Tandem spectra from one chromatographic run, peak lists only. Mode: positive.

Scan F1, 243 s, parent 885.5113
{"MZ": [180.1014, 331.1647, 343.1658, 344.1648, 468.2493, 469.2516, 593.3324, 760.4260, 883.4972, 885.5145], "h": [169, 78, 408, 106, 510, 152, 243, 195, 91, 999]}

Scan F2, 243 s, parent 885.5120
{"MZ": [180.1012, 343.1647, 344.1674, 468.2478, 469.2529, 593.3339, 760.4280, 761.4268, 883.4957, 885.5123], "h": [124, 314, 69, 371, 96, 150, 92, 46, 117, 999]}

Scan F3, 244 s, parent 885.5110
{"MZ": [180.1009, 343.1651, 344.1694, 456.2442, 468.2497, 469.2495, 593.3333, 760.4260, 883.5046, 885.5131], "h": [179, 386, 122, 87, 461, 128, 215, 144, 128, 999]}

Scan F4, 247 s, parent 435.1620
{"MZ": [175.1097, 227.1272, 235.1310, 245.1435, 317.1379, 377.1560, 433.1821, 433.2231, 433.2598, 435.1649], "h": [98, 55, 77, 53, 58, 67, 54, 113, 129, 999]}

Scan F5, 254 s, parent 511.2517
{"MZ": [125.0932, 143.1034, 151.1106, 200.1235, 267.1167, 508.2103, 508.3315, 509.2729, 509.3660, 511.2515], "h": [47, 55, 71, 41, 73, 48, 41, 183, 63, 999]}

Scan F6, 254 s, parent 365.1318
{"MZ": [121.1006, 192.1384, 203.1509, 221.1203, 284.1011, 311.0945, 347.2202, 349.2190, 363.2191, 365.1358], "h": [32, 26, 25, 28, 21, 21, 28, 23, 41, 999]}

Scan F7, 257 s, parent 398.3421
{"MZ": [117.0699, 126.0948, 147.1113, 171.1109, 325.1335, 360.2309, 379.2482, 396.2280, 396.3275, 398.3416], "h": [7, 8, 6, 6, 6, 6, 6, 8, 7, 999]}

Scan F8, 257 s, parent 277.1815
{"MZ": [81.0670, 97.0991, 160.8917, 165.0856, 193.0427, 249.1122, 259.1706, 260.1782, 261.1743, 267.0711], "h": [158, 75, 66, 66, 66, 68, 999, 267, 66, 68]}

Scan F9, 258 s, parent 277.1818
{"MZ": [81.0680, 109.1050, 111.1174, 151.1121, 234.9956, 259.1729, 260.1821, 261.1833, 264.1249, 277.1816], "h": [98, 66, 63, 86, 72, 999, 108, 98, 75, 115]}

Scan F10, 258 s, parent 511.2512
{"MZ": [81.0671, 107.0832, 165.0889, 285.1485, 299.1654, 491.3200, 504.7705, 509.2263, 509.2649, 511.2512], "h": [37, 66, 42, 34, 54, 40, 35, 48, 139, 999]}

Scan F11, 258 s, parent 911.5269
{"MZ": [93.0214, 180.1015, 192.1013, 249.1505, 343.1647, 494.2665, 661.3611, 786.4478, 909.5220, 911.5275], "h": [63, 90, 90, 104, 87, 137, 148, 289, 85, 999]}

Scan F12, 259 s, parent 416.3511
{"MZ": [114.0902, 135.0805, 161.1327, 256.2213, 273.2208, 284.1349, 285.1033, 398.3468, 399.3466, 416.3533], "h": [57, 36, 123, 44, 122, 38, 38, 76, 44, 999]}

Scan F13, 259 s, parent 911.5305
{"MZ": [180.1019, 303.1590, 343.1669, 467.2255, 495.2637, 583.3605, 661.3613, 786.4341, 909.5172, 911.5197], "h": [329, 155, 155, 171, 282, 168, 270, 171, 168, 999]}

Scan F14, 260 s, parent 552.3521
{"MZ": [245.1351, 290.2121, 337.1022, 526.9865, 536.3264, 549.3109, 549.3765, 550.2630, 550.3116, 552.3498], "h": [71, 191, 125, 62, 76, 181, 100, 70, 98, 999]}

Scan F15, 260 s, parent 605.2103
{"MZ": [289.1528, 293.1812, 315.0450, 337.1010, 365.1344, 480.1281, 481.1313, 603.2752, 603.3506, 605.2136], "h": [146, 149, 122, 230, 468, 767, 464, 213, 178, 999]}

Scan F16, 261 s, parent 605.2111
{"MZ": [271.1448, 289.1562, 315.0517, 337.1014, 365.1344, 366.1421, 480.1255, 481.1338, 603.3746, 605.2119], "h": [293, 208, 470, 508, 442, 221, 999, 198, 170, 611]}

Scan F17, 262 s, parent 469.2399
{"MZ": [243.1214, 261.1086, 281.1372, 355.2175, 365.1403, 466.2440, 466.2883, 467.2260, 467.2807, 469.2412], "h": [67, 144, 112, 69, 74, 112, 69, 269, 113, 999]}

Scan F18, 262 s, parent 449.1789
{"MZ": [203.1301, 241.1429, 245.1383, 259.1501, 260.1601, 333.0962, 411.2404, 429.2406, 447.2762, 449.1791], "h": [110, 204, 163, 349, 110, 87, 213, 193, 122, 999]}

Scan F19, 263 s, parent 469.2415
{"MZ": [127.1114, 167.1103, 183.1134, 211.1461, 261.1071, 435.2381, 466.2827, 467.2555, 467.2979, 469.2411], "h": [114, 109, 134, 136, 112, 190, 236, 138, 165, 999]}

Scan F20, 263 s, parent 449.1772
{"MZ": [133.0634, 241.1431, 245.1320, 259.1533, 309.2593, 429.2471, 431.2467, 446.2446, 447.2726, 449.1815], "h": [132, 245, 149, 313, 150, 183, 220, 122, 210, 999]}

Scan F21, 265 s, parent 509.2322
{"MZ": [145.0972, 173.1197, 180.0970, 367.1901, 475.2662, 492.3439, 507.1986, 507.2486, 507.3116, 509.2354], "h": [112, 123, 134, 99, 112, 101, 197, 220, 264, 999]}

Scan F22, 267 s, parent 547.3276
{"MZ": [255.1476, 256.1501, 320.1743, 333.1819, 337.1026, 348.2086, 362.2226, 422.2441, 423.2461, 547.3287], "h": [396, 84, 38, 36, 97, 54, 48, 835, 283, 999]}

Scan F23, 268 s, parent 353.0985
{"MZ": [110.0734, 135.1141, 193.1230, 231.0508, 281.1577, 305.1833, 335.2209, 351.1754, 351.2029, 353.1002], "h": [27, 35, 23, 33, 29, 23, 28, 55, 59, 999]}

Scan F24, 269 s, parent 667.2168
{"MZ": [180.0990, 187.0790, 337.1022, 338.1127, 351.1752, 353.0997, 353.2274, 354.0996, 665.3060, 665.3574], "h": [135, 79, 586, 186, 89, 999, 131, 290, 130, 90]}

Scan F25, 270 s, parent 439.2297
{"MZ": [109.1012, 149.0601, 171.1189, 211.0930, 406.2568, 437.1970, 437.2509, 437.3044, 437.3488, 439.2300], "h": [124, 100, 102, 181, 100, 144, 169, 102, 106, 999]}

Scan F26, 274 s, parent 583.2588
{"MZ": [297.1217, 298.1301, 337.1050, 523.2298, 580.3193, 580.3499, 581.2973, 581.3347, 581.3777, 583.2568], "h": [436, 160, 95, 65, 82, 136, 229, 158, 71, 999]}

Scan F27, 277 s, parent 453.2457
{"MZ": [81.0706, 83.0891, 119.0838, 183.1185, 227.1252, 381.2740, 399.3221, 415.2370, 451.2603, 453.2461], "h": [44, 45, 38, 56, 78, 43, 40, 44, 103, 999]}

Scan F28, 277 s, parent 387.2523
{"MZ": [145.0909, 163.1091, 167.0840, 181.1203, 275.1517, 323.2372, 324.2430, 351.2268, 369.2451, 370.2322], "h": [107, 181, 110, 114, 107, 272, 153, 265, 999, 160]}

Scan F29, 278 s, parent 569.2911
{"MZ": [142.0839, 269.1311, 276.1740, 321.1942, 531.2870, 549.3113, 566.3767, 567.3094, 567.3816, 569.2966], "h": [75, 117, 90, 77, 98, 110, 99, 202, 223, 999]}

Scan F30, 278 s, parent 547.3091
{"MZ": [180.1013, 227.1264, 233.0746, 337.1068, 338.1074, 359.2063, 387.2355, 511.2823, 529.2927, 545.3275], "h": [299, 352, 200, 999, 294, 166, 261, 265, 236, 205]}

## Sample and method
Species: Homo sapiens
Mass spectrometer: maXis
Preparation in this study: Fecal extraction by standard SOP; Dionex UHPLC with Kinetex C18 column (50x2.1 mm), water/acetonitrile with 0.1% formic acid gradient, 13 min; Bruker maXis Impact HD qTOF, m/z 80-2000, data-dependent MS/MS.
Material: feces
Project: Danone fermentation study
Repository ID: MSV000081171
